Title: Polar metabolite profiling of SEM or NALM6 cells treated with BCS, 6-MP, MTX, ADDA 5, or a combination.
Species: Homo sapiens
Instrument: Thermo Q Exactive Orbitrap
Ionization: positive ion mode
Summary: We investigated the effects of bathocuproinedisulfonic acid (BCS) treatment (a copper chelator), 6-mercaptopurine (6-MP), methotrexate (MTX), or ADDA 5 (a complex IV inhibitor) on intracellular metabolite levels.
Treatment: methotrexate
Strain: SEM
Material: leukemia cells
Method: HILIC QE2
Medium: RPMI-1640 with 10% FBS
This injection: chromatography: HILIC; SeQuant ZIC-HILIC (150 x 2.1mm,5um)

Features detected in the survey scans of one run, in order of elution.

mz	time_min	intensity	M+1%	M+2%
124.064	2.39	6.4e5	-	-
279.097	2.39	5.9e5	-	-
250.118	2.39	5.8e5	-	-
338.098	2.39	5.8e5	-	-
138.074	2.39	5.7e5	-	-
243.099	2.39	2.7e5	-	-
400.244	2.39	2.5e5	-	-
125.107	2.39	2.4e5	-	-
405.140	2.39	2.1e5	-	-
176.082	2.39	2.0e5	-	-
254.125	2.39	1.6e5	-	-
177.066	2.41	1.4e6	-	-
207.088	2.43	1.5e5	-	-
162.090	2.43	1.5e5	-	-
212.150	2.46	2.0e5	-	-
218.140	2.46	1.9e5	-	-
237.146	2.46	1.2e5	-	-
114.091	2.48	1.2e6	-	-
155.129	2.48	3.7e5	-	-
233.151	2.48	3.7e5	-	-
261.146	2.48	1.9e5	-	-
157.108	2.48	1.6e5	-	-
172.141	2.48	1.3e5	-	-
124.083	2.51	1.2e6	-	-
114.103	2.51	4.5e5	-	-
249.145	2.51	2.6e5	-	-
796.619	2.53	1.4e6	-	-
746.568	2.53	1.3e6	-	-
107.060	2.53	1.3e6	-	-
759.571	2.53	1.3e6	-	-
355.113	2.53	1.2e6	-	-
768.588	2.53	1.2e6	-	-
120.068	2.53	1.1e6	-	-
190.098	2.53	8.1e5	-	-
785.587	2.53	7.5e5	-	-
774.598	2.53	7.5e5	-	-
341.141	2.53	7.3e5	-	-
735.571	2.53	7.2e5	-	-
98.048	2.53	6.4e5	-	-
832.584	2.53	6.1e5	-	-
795.608	2.53	5.8e5	-	-
72.068	2.53	5.3e5	-	-
135.055	2.53	4.8e5	-	-
413.126	2.53	4.7e5	-	-
763.595	2.53	4.4e5	-	-
99.068	2.53	4.2e5	-	-
169.145	2.53	3.6e5	-	-
168.078	2.53	3.5e5	-	-
377.095	2.53	2.7e5	-	-
249.087	2.53	2.6e5	-	-
221.092	2.53	2.5e5	-	-
193.078	2.53	2.5e5	-	-
141.114	2.53	2.4e5	-	-
108.068	2.53	2.3e5	-	-
160.076	2.53	2.2e5	-	-
135.080	2.53	2.1e5	-	-
227.175	2.53	2.1e5	-	-
105.045	2.53	1.9e5	-	-
214.108	2.53	1.6e5	-	-
195.135	2.53	1.6e5	-	-
154.081	2.53	1.5e5	-	-
224.151	2.53	1.4e5	-	-
128.107	2.53	1.3e5	-	-
169.097	2.56	9.8e5	-	-
241.082	2.56	2.8e5	-	-
176.106	2.56	1.8e5	-	-
127.061	2.56	1.6e5	-	-
99.068	2.61	5.2e5	-	-
312.326	2.61	1.4e5	-	-
86.079	2.66	1.5e6	-	-
76.039	2.66	1.4e6	-	-
96.068	2.66	5.1e5	-	-
206.140	2.66	4.8e5	-	-
98.068	2.66	3.3e5	-	-
171.124	2.66	2.7e5	-	-
80.049	2.66	2.6e5	-	-
113.107	2.66	2.3e5	-	-
138.091	2.66	2.2e5	-	-
166.117	2.66	2.2e5	-	-
97.040	2.66	1.9e5	-	-
158.129	2.66	1.7e5	-	-
245.151	2.66	1.6e5	-	-
176.082	2.66	1.5e5	-	-
207.135	2.66	1.5e5	-	-
192.124	2.68	1.3e6	-	-
150.103	2.68	8.9e5	-	-
194.140	2.68	6.3e5	-	-
231.135	2.68	4.3e5	-	-
89.060	2.71	3.0e5	-	-
168.123	2.71	2.8e5	-	-
170.096	2.71	2.2e5	-	-
179.112	2.71	1.8e5	-	-
174.090	2.71	1.5e5	-	-
73.076	2.73	1.3e6	-	-
102.066	2.73	8.9e5	-	-
170.092	2.73	8.6e5	-	-
116.082	2.73	6.1e5	-	-
100.051	2.73	4.9e5	-	-
184.108	2.73	4.6e5	-	-
144.113	2.73	3.9e5	-	-
146.092	2.73	3.6e5	-	-
103.050	2.73	2.9e5	-	-
174.087	2.73	2.9e5	-	-
212.114	2.73	2.3e5	-	-
207.088	2.73	2.3e5	-	-
250.130	2.73	2.2e5	-	-
226.130	2.73	2.2e5	-	-
199.083	2.73	2.2e5	-	-
157.097	2.73	2.2e5	-	-
157.072	2.73	2.1e5	-	-
263.125	2.73	2.1e5	-	-
239.114	2.73	2.1e5	-	-
225.098	2.73	1.9e5	-	-
137.090	2.73	1.8e5	-	-
251.125	2.73	1.8e5	-	-
112.095	2.73	1.6e5	-	-
82.065	2.73	1.6e5	-	-
166.061	2.73	1.6e5	-	-
215.114	2.73	1.5e5	-	-
254.124	2.73	1.5e5	-	-
140.034	2.73	1.2e5	-	-
99.079	2.76	1.5e6	-	-
115.050	2.76	1.3e6	-	-
112.051	2.76	1.3e6	-	-
115.087	2.76	1.3e6	-	-
87.055	2.76	1.2e6	-	-
117.066	2.76	1.2e6	-	-
109.076	2.76	9.2e5	-	-
158.092	2.76	8.8e5	-	-
100.087	2.76	8.7e5	-	-
130.098	2.76	7.8e5	-	-
84.056	2.76	7.1e5	-	-
99.092	2.76	6.7e5	-	-
131.082	2.76	6.2e5	-	-
99.068	2.76	5.9e5	-	-
136.063	2.76	5.8e5	-	-
127.106	2.76	3.8e5	-	-
298.096	2.76	3.6e5	-	-
84.064	2.76	3.1e5	-	-
207.124	2.76	3.0e5	-	-
117.102	2.76	2.9e5	-	-
86.072	2.76	2.3e5	-	-
221.103	2.76	2.2e5	-	-
240.109	2.76	1.5e5	-	-
151.050	2.76	1.4e5	-	-
265.141	2.76	1.4e5	-	-
170.129	2.76	1.4e5	-	-
76.039	2.78	1.5e6	-	-
294.054	2.78	1.2e6	18	-
97.063	2.78	5.8e5	-	-
189.114	2.78	5.2e5	-	-
431.036	2.78	4.6e5	-	-
225.087	2.78	3.5e5	-	-
222.099	2.78	3.3e5	-	-
270.315	2.78	2.3e5	-	-
200.093	2.78	2.2e5	-	-
173.082	2.78	2.1e5	-	-
133.061	2.78	2.0e5	-	-
159.067	2.78	2.0e5	-	-
245.114	2.78	2.0e5	-	-
154.134	2.78	1.9e5	-	-
141.102	2.78	1.9e5	-	-
277.140	2.78	1.8e5	-	-
275.125	2.78	1.7e5	-	-
152.093	2.78	1.7e5	-	-
210.087	2.78	1.6e5	-	-
227.183	2.78	1.6e5	-	-
102.091	2.78	1.4e5	-	-
197.092	2.81	8.2e5	-	-
251.102	2.81	6.9e5	-	-
170.045	2.81	5.1e5	-	-
283.092	2.81	3.8e5	-	-
188.055	2.81	3.5e5	-	-
284.294	2.81	2.5e5	-	-
203.104	2.81	2.1e5	-	-
337.103	2.81	2.0e5	-	-
798.630	2.81	1.9e5	-	-
111.055	2.83	8.0e5	-	-
130.086	2.83	2.9e5	-	-
420.318	2.83	1.6e5	-	-
120.044	2.85	4.6e5	-	-
198.088	2.85	1.9e5	-	-
200.103	2.85	1.9e5	-	-
96.044	2.85	1.6e5	-	-
139.074	2.88	1.4e6	-	-
99.068	2.88	5.2e5	-	-
96.068	2.88	4.4e5	-	-
227.114	2.88	2.2e5	-	-
248.114	2.88	2.0e5	-	-
181.991	2.88	1.9e5	-	-
105.045	2.88	1.9e5	-	-
234.098	2.88	1.7e5	-	-
72.044	2.88	1.7e5	-	-
433.331	2.88	1.5e5	-	-
219.124	2.88	1.5e5	-	-
124.123	2.90	2.9e5	-	-
98.075	2.90	2.4e5	-	-
299.087	2.90	2.4e5	-	-
460.203	2.90	2.3e5	-	-
208.155	2.90	2.2e5	-	-
